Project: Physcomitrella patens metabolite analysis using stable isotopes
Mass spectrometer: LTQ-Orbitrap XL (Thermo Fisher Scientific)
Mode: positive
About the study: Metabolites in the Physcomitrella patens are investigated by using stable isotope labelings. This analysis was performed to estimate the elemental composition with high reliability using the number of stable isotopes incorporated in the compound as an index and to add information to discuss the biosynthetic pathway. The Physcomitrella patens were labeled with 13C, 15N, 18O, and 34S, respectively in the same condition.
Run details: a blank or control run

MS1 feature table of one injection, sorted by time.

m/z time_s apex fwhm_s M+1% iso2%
225.043 1748 3.1e3 10 - -
406.335 1750 3.6e3 232 - -
357.191 1750 3.4e3 35 - -
324.238 1753 9.1e3 23 - -
428.382 1753 3.3e3 33 - -
329.196 1755 3.5e3 25 - -
275.233 1758 9.5e3 10 - -
467.305 1758 3.4e3 107 - -
403.252 1758 2.9e3 13 - -
273.133 1761 3.1e3 25 - -
276.217 1763 6.8e3 84 - -
412.327 1763 6.3e3 33 - -
287.233 1763 4.8e3 18 - -
449.294 1766 5.2e3 99 - -
468.317 1766 3.2e3 30 - -
432.277 1768 7.3e3 119 - -
510.291 1768 5.0e3 196 - -
477.289 1768 3.4e3 68 - -
496.312 1771 7.7e3 153 - -
410.239 1771 6.8e3 23 - -
376.197 1771 5.8e3 109 - -
420.223 1771 5.7e3 201 - -
452.249 1771 5.0e3 308 - -
522.291 1771 4.3e3 270 - -
476.249 1771 4.2e3 514 - -
190.996 1771 4.2e3 38 - -
260.149 1771 4.2e3 437 - -
656.226 1771 4.1e3 28 - -
568.333 1771 4.0e3 158 - -
582.348 1771 3.8e3 86 - -
319.194 1771 3.8e3 87 - -
250.209 1771 3.7e3 30 - -
578.189 1771 3.5e3 25 - -
255.196 1771 3.2e3 15 - -
139.963 1771 3.0e3 25 - -
590.354 1771 3.0e3 20 - -
149.045 1773 1.3e4 12 - -
319.231 1773 1.0e4 94 - -
122.096 1773 1.0e4 15 - -
384.296 1773 1.0e4 23 - -
241.074 1773 7.9e3 291 - -
266.233 1773 7.7e3 18 - -
190.071 1773 6.6e3 12 - -
198.393 1773 6.3e3 28 - -
367.270 1773 6.1e3 28 - -
377.236 1773 5.9e3 560 - -
464.249 1773 4.9e3 390 - -
407.283 1773 4.6e3 452 - -
408.223 1773 4.5e3 277 - -
369.209 1773 4.4e3 285 - -
180.159 1773 4.4e3 23 - -
164.136 1773 4.2e3 30 - -
578.151 1773 3.9e3 35 - -
204.027 1773 3.9e3 35 - -
286.165 1773 3.6e3 107 - -
250.991 1773 3.5e3 13 - -
195.123 1773 3.5e3 71 - -
227.164 1773 3.4e3 71 - -
578.036 1773 3.4e3 20 - -
458.274 1773 3.3e3 74 - -
188.642 1773 3.2e3 102 - -
169.122 1773 3.2e3 76 - -
217.162 1773 3.2e3 71 - -
578.171 1773 3.1e3 51 - -
566.354 1773 3.1e3 191 - -
495.300 1773 3.1e3 18 - -
384.238 1773 3.1e3 97 - -
188.638 1773 3.1e3 168 - -
377.273 1773 3.0e3 56 - -
473.440 1773 3.0e3 51 - -
368.264 1773 2.9e3 35 - -
358.222 1776 1.0e4 697 - -
512.307 1776 4.9e3 272 - -
226.060 1776 4.4e3 225 - -
578.082 1776 4.2e3 35 - -
322.186 1776 4.1e3 68 - -
299.149 1776 3.3e3 35 - -
225.148 1776 3.2e3 28 - -
225.066 1776 3.1e3 33 - -
278.160 1776 3.1e3 25 - -
269.138 1778 4.0e3 66 - -
187.097 1783 3.2e3 28 - -
184.961 1788 3.7e3 23 - -
510.327 1788 3.1e3 18 - -
330.191 1791 1.0e4 394 - -
241.180 1791 3.3e3 92 - -
179.107 1791 3.0e3 61 - -
257.222 1794 1.1e4 10 - -
376.039 1794 4.0e3 273 - -
303.200 1794 3.5e3 43 - -
578.317 1794 3.4e3 56 - -
173.117 1794 3.1e3 64 - -
287.185 1794 3.1e3 40 - -
320.243 1796 1.2e4 186 - -
538.359 1796 3.1e3 31 - -
316.093 1796 3.0e3 38 - -
223.059 1799 5.9e3 66 - -
552.302 1799 3.0e3 23 - -
327.217 1801 3.8e3 66 - -
494.333 1801 3.2e3 46 - -
